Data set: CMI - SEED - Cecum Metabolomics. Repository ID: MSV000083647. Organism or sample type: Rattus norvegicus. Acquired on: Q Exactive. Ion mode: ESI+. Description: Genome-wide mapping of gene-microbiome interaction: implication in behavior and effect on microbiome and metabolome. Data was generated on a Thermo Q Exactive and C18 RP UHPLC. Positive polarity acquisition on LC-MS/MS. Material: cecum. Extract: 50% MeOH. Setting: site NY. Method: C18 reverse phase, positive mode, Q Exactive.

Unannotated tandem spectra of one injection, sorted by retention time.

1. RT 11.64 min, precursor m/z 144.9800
Strong, above 50% of base peak at m/z 121.9662.
Medium, 10-50% at m/z 62.9295 / 103.9556.
Weak, below 10% at m/z 144.9822.

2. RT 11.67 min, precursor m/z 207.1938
Strong, above 50% of base peak at m/z 207.1941.
Medium, 10-50% at m/z 115.9641.
Weak, below 10% at m/z 119.0739 / 133.9749 / 149.0597.

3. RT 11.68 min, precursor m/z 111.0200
Strong, above 50% of base peak at m/z 69.0453 / 70.0657 / 83.0607.

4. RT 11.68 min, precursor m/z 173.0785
Strong, above 50% of base peak at m/z 173.0785.
Weak, below 10% at m/z 85.0924.

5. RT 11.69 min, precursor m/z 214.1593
Strong, above 50% of base peak at m/z 214.1591.
Weak, below 10% at m/z 65.9442 / 120.0785 / 158.1399.

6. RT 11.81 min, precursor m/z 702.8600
Strong, above 50% of base peak at m/z 90.9767 / 158.9641 / 226.9516.
Medium, 10-50% at m/z 362.9258.
